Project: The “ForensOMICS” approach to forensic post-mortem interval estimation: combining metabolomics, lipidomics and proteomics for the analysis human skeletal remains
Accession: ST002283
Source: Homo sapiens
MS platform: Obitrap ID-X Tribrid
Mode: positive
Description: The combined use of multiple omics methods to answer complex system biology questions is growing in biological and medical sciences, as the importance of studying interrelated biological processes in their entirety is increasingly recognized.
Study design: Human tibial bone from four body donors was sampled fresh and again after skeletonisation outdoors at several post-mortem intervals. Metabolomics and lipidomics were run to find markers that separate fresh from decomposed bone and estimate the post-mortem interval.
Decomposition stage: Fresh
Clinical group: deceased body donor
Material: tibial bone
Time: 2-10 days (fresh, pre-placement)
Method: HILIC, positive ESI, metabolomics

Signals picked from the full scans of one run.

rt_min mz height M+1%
1.70 504.383 1.6e5 -
1.70 519.405 1.2e5 -
1.70 886.785 1.1e5 -
1.71 548.406 3.5e5 75
1.71 719.469 2.6e5 47
1.71 902.674 2.6e5 53
1.71 946.700 2.4e5 52
1.71 526.895 1.8e5 -
1.71 270.278 1.5e5 -
1.71 687.485 1.5e5 -
1.71 672.466 1.3e5 -
1.71 874.682 1.3e5 -
1.71 794.720 1.2e5 -
1.71 549.374 1.2e5 -
1.71 265.215 1.1e5 -
1.71 705.453 1.1e5 -
1.71 691.436 1.0e5 -
1.71 728.529 9.9e4 -
1.71 163.147 9.5e4 -
1.71 927.816 6.9e4 -
1.72 347.315 3.5e5 -
1.72 544.420 3.5e5 37
1.72 499.396 3.5e5 -
1.72 674.482 3.4e5 -
1.72 447.404 3.0e5 -
1.72 471.365 2.9e5 -
1.72 587.447 2.9e5 -
1.72 391.341 2.6e5 -
1.72 444.379 2.6e5 -
1.72 830.618 2.5e5 -
1.72 378.357 2.5e5 -
1.72 990.727 2.4e5 52
1.72 874.643 2.4e5 42
1.72 209.153 2.4e5 -
1.72 786.591 2.3e5 -
1.72 918.669 2.2e5 48
1.72 758.596 2.2e5 43
1.72 598.487 2.2e5 -
1.72 244.190 2.2e5 -
1.72 455.370 2.2e5 -
1.72 962.695 2.0e5 63
1.72 507.270 2.0e5 -
1.72 397.329 1.9e5 -
1.72 133.101 1.7e5 -
1.72 463.398 1.7e5 -
1.72 173.132 1.5e5 -
1.72 366.373 1.5e5 -
1.72 679.437 1.5e5 -
1.72 802.623 1.2e5 -
1.72 491.429 1.0e5 -
1.72 518.403 2.5e5 -
1.72 523.360 1.5e5 -
1.72 323.211 1.1e5 -
1.72 658.449 9.4e4 -
1.72 467.278 9.1e4 -
1.72 490.368 8.6e4 -
1.72 727.535 7.8e4 -
1.73 686.481 3.3e5 -
1.73 337.200 3.3e5 -
1.73 364.341 2.7e5 -
1.73 155.046 2.2e5 -
1.73 516.388 1.2e5 -
1.73 756.527 9.0e4 -
1.73 250.999 7.4e4 -
1.74 534.390 3.2e5 -
1.74 660.466 3.0e5 48
1.74 556.403 2.5e5 63
1.74 570.921 2.3e5 -
1.74 744.522 2.2e5 -
1.74 310.309 1.9e5 -
1.74 512.378 1.8e5 -
1.74 646.451 1.4e5 -
1.74 675.486 1.4e5 -
1.74 228.231 1.3e5 -
1.74 191.142 1.3e5 -
1.74 235.168 1.2e5 -
1.74 633.464 9.4e4 -
1.74 733.448 8.2e4 -
1.75 351.179 1.3e5 -
1.75 211.168 5.9e4 -
1.76 317.208 3.1e5 -
1.76 443.334 2.4e5 -
1.76 399.307 2.1e5 -
1.76 578.918 2.0e5 -
1.76 632.435 1.7e5 -
1.76 618.419 1.5e5 -
1.76 732.445 1.1e5 -
1.76 644.508 8.3e4 -
1.76 385.293 7.6e4 -
1.77 305.268 3.3e5 -
1.77 321.241 2.9e5 -
1.77 421.352 2.4e5 -
1.77 366.285 2.2e5 -
1.77 157.049 2.1e5 -
1.77 355.282 1.7e5 -
1.77 879.809 1.6e5 -
1.77 330.226 1.0e5 -
1.77 309.225 1.0e5 -
1.77 273.220 9.4e4 -
1.78 622.442 3.4e5 -
1.78 277.127 2.4e5 -
1.78 452.357 2.2e5 -
1.78 308.278 2.1e5 -
1.78 502.373 1.8e5 -
1.78 534.892 1.7e5 -
1.78 173.153 1.5e5 -
1.78 322.294 1.4e5 -
1.78 792.560 1.2e5 -
1.79 578.416 3.3e5 -
1.79 658.973 3.1e5 -
1.79 628.383 3.0e5 -
1.79 540.409 3.0e5 -
1.79 644.457 2.9e5 -
1.79 820.498 2.8e5 -
1.79 680.986 2.7e5 -
1.79 496.383 2.5e5 -
1.79 600.431 2.5e5 66
1.79 673.412 2.3e5 -
1.79 585.475 2.2e5 -
1.79 444.332 2.1e5 -
1.79 484.410 2.0e5 -
1.79 584.357 2.0e5 -
1.79 407.336 1.9e5 -
1.79 776.471 1.8e5 -
1.79 308.221 1.7e5 -
1.79 487.360 1.7e5 -
1.79 203.091 1.7e5 -
1.79 928.828 1.6e5 -
1.79 335.278 1.2e5 -
1.80 584.435 2.8e5 -
1.80 730.507 2.0e5 -
1.80 862.782 1.9e5 -
1.80 604.404 1.8e5 -
1.80 354.263 1.7e5 -
1.80 531.385 1.6e5 -
1.80 280.234 1.1e5 -
1.80 533.715 1.1e5 88
1.80 419.315 1.0e5 -
1.81 642.491 2.9e5 -
1.81 356.279 1.5e5 -
1.81 370.331 1.3e5 -
1.82 688.484 3.6e5 -
1.82 628.462 3.5e5 -
1.82 864.523 3.2e5 56
1.82 760.576 3.1e5 -
1.82 634.450 3.1e5 -
1.82 532.383 3.0e5 49
1.82 908.549 2.9e5 45
1.82 622.944 2.8e5 -
1.82 590.425 2.8e5 -
1.82 337.235 2.7e5 -
1.82 546.399 2.6e5 -
1.82 303.231 2.5e5 -
1.82 644.957 2.5e5 -
1.82 461.363 2.5e5 -
1.82 732.511 2.3e5 -
1.82 590.388 2.2e5 -
1.82 319.226 2.1e5 -
1.82 100.523 1.9e5 -
1.82 328.284 1.9e5 -
1.82 996.602 1.9e5 -
1.82 333.204 1.6e5 -
1.82 926.812 1.6e5 -
1.82 400.305 1.6e5 -
1.82 888.798 1.6e5 -
1.82 370.258 1.5e5 -
1.82 267.194 1.4e5 -
1.82 312.252 1.4e5 -
1.82 283.189 1.3e5 -
1.82 821.500 1.3e5 -
1.82 576.373 1.3e5 -
1.82 155.106 1.2e5 -
1.82 110.306 1.2e5 -
1.82 105.524 1.1e5 -
1.82 100.632 1.1e5 -
1.82 339.252 1.1e5 -
1.82 100.634 1.0e5 -
1.83 768.536 3.5e5 120
1.83 293.195 3.3e5 -
1.83 672.488 2.8e5 -
1.83 716.515 2.7e5 -
1.83 576.409 2.7e5 57
1.83 804.602 2.6e5 -
1.83 952.575 2.6e5 65
1.83 710.495 2.4e5 86
1.83 678.478 2.4e5 -
1.83 620.435 2.2e5 -
1.83 217.161 2.0e5 -
1.83 673.492 2.0e5 -
1.83 158.153 1.9e5 -
1.83 100.521 1.8e5 -
1.83 274.200 1.6e5 -
1.83 324.252 1.6e5 -
1.83 279.195 1.4e5 -
1.83 195.137 1.4e5 -
1.83 607.456 1.4e5 -
1.83 372.347 1.3e5 -
1.83 105.414 1.2e5 -
1.83 440.357 1.0e5 -
1.84 105.413 1.2e5 -
1.84 585.943 1.2e5 -
1.85 416.267 2.2e5 -
1.85 790.548 1.9e5 127
1.85 656.453 1.5e5 -
1.85 733.547 1.5e5 -
1.85 315.252 1.5e5 -
1.85 102.298 6.8e4 -
1.86 573.357 2.3e5 61
1.86 105.526 5.2e4 -
1.87 639.473 3.4e5 -
1.87 628.952 2.3e5 -
1.87 193.158 1.6e5 -
1.87 761.580 1.5e5 -
1.87 664.459 1.5e5 -
1.88 344.242 3.2e5 -
1.88 893.541 2.1e5 -
1.88 937.569 1.9e5 -
1.88 526.886 1.9e5 -
1.88 568.346 1.8e5 -
1.88 175.148 1.7e5 -
1.88 612.372 1.6e5 -
1.88 551.343 1.1e5 -
1.89 460.847 3.6e5 72
1.89 848.628 1.8e5 -
1.90 460.293 2.8e5 -
1.90 301.215 2.5e5 -
1.90 585.443 1.8e5 -
1.91 214.179 2.9e5 -
1.91 631.448 2.2e5 -
1.92 936.565 3.5e5 -
1.92 269.210 2.1e5 -
1.92 273.184 1.7e5 -
1.92 251.200 1.4e5 -
1.93 656.399 3.3e5 -
1.93 776.571 2.8e5 -
1.94 700.424 3.5e5 -
1.94 744.451 3.4e5 -
1.94 521.326 3.3e5 62
1.94 316.193 2.8e5 -
1.94 628.132 2.5e5 -
1.94 423.357 2.5e5 -
1.94 477.357 2.5e5 -
1.94 329.231 2.1e5 -
1.94 207.158 1.9e5 -
1.94 288.252 1.7e5 -
1.94 307.189 1.5e5 -
1.94 148.362 1.5e5 -
1.95 321.241 1.4e5 -
1.95 148.359 1.2e5 -
1.96 902.124 3.5e5 -
1.96 586.431 2.8e5 -
1.96 470.349 2.8e5 -
1.96 578.746 2.2e5 -
1.97 788.476 3.2e5 67
1.97 832.503 3.0e5 47
1.97 866.096 2.9e5 -
1.97 636.443 1.8e5 -
1.97 153.865 1.8e5 -
1.97 159.365 1.7e5 -
1.97 153.862 1.6e5 -
1.97 329.004 1.3e5 -
1.97 696.009 1.3e5 -
1.97 159.494 1.2e5 -
1.97 367.209 9.1e4 -
1.98 592.925 3.4e5 -
1.98 673.492 2.4e5 110
1.98 565.352 1.6e5 -
1.98 905.834 1.6e5 -
1.98 159.369 1.5e5 -
1.98 409.342 1.5e5 -
1.99 651.120 2.5e5 -
1.99 597.750 2.5e5 146
2.00 554.392 2.6e5 -
2.01 239.148 1.4e5 -
2.01 164.869 1.0e5 -
2.02 609.377 1.8e5 103
2.02 718.022 1.8e5 -
2.02 227.163 1.4e5 -
2.03 216.195 1.7e5 -
2.04 469.295 2.4e5 -
2.04 651.788 2.3e5 -
2.04 176.005 1.7e5 -
2.04 252.188 1.6e5 -
2.04 175.879 1.5e5 -
2.04 209.153 1.2e5 -
2.04 161.368 1.0e5 -
2.05 491.308 3.3e5 84
2.05 920.553 3.2e5 -
2.05 816.638 2.9e5 -
2.05 631.390 2.5e5 -
2.05 684.000 2.4e5 -
2.05 181.383 2.2e5 -
2.05 181.378 2.1e5 -
2.05 587.365 1.9e5 -
2.05 696.499 1.7e5 -
2.05 175.875 1.5e5 -
2.05 860.665 1.5e5 -
2.05 375.214 1.2e5 -
2.05 198.185 9.2e4 -
2.05 268.190 2.6e5 -
2.05 346.258 2.3e5 -
2.05 680.479 2.3e5 -
2.05 476.305 2.0e5 -
2.05 251.200 1.4e5 -
2.06 680.980 3.5e5 -
2.06 757.998 3.3e5 -
2.06 520.331 2.8e5 -
2.06 702.993 2.3e5 -
2.06 540.409 2.3e5 -
2.06 186.882 2.3e5 -
2.06 482.368 2.2e5 -
2.06 400.305 2.2e5 -
2.06 666.468 2.2e5 -
2.06 172.375 2.1e5 -
2.06 186.886 2.0e5 -
2.06 344.243 1.9e5 -
2.06 251.164 1.4e5 -
2.06 192.510 1.0e5 -
2.07 717.508 2.4e5 -
2.08 535.334 3.1e5 -
2.08 363.219 2.6e5 -
2.08 207.122 1.5e5 -
2.09 725.006 2.1e5 -
2.09 270.206 1.6e5 -
2.10 266.172 3.6e5 -
2.10 288.216 2.2e5 -
2.11 557.347 3.2e5 -
2.11 806.070 1.4e5 -
2.11 304.299 1.3e5 -
2.11 272.185 1.1e5 -
2.12 543.384 2.7e5 -
2.12 579.360 2.4e5 -
2.12 277.227 1.5e5 -
2.14 216.159 1.6e5 -
2.14 240.158 1.1e5 -
2.15 572.737 3.1e5 -
2.15 374.290 1.8e5 -
2.15 320.184 1.4e5 -
2.15 363.252 1.3e5 -
2.16 601.415 3.6e5 110
2.16 785.537 3.4e5 -
2.16 230.174 3.2e5 -
2.16 237.169 3.2e5 -
2.16 391.209 2.9e5 -
2.16 548.048 2.7e5 -
2.16 587.077 2.5e5 -
2.16 270.169 2.5e5 -
2.16 226.143 2.4e5 -
2.16 294.214 1.8e5 -
2.16 300.201 1.4e5 -
2.16 267.194 1.4e5 -
2.16 323.205 1.4e5 -
2.16 279.231 1.4e5 -
2.17 337.236 3.3e5 -
2.17 329.231 2.9e5 -
2.17 616.431 2.6e5 -
2.17 193.143 2.5e5 -
2.17 644.455 2.5e5 -
2.17 386.253 2.4e5 -
2.17 310.209 2.4e5 -
2.17 369.226 2.2e5 -
2.17 307.189 2.2e5 -
2.17 327.216 2.2e5 -
2.17 254.174 2.1e5 -
2.17 352.218 1.9e5 -
2.17 439.352 1.9e5 -
2.17 529.704 1.8e5 -
2.17 333.205 1.8e5 -
2.17 326.232 1.8e5 -
2.17 360.237 1.5e5 -
2.18 335.221 3.4e5 -
2.18 330.263 1.8e5 -
2.18 252.158 1.7e5 -
2.18 515.363 1.6e5 -
2.18 317.210 1.5e5 -
2.19 198.148 3.3e5 -
2.19 349.198 2.5e5 -
2.19 433.281 1.7e5 -
2.19 323.183 1.1e5 -
2.19 269.185 1.1e5 -
2.19 288.180 6.9e4 -
2.19 244.154 6.5e4 -
2.20 274.164 3.0e5 -
2.20 287.146 2.9e5 -
2.20 173.117 2.6e5 -
2.20 325.199 1.9e5 -
2.20 407.204 1.9e5 -
2.20 185.128 1.4e5 -
2.20 631.447 8.8e4 -
2.21 365.193 2.8e5 -
2.21 195.137 2.8e5 -
2.21 268.174 2.8e5 -
2.21 367.209 2.6e5 -
2.21 520.331 2.5e5 -
2.21 360.362 2.2e5 -
2.21 559.055 2.0e5 -
2.21 384.222 1.9e5 -
2.21 807.553 1.9e5 82
2.21 360.339 1.7e5 -
2.21 666.971 1.7e5 -
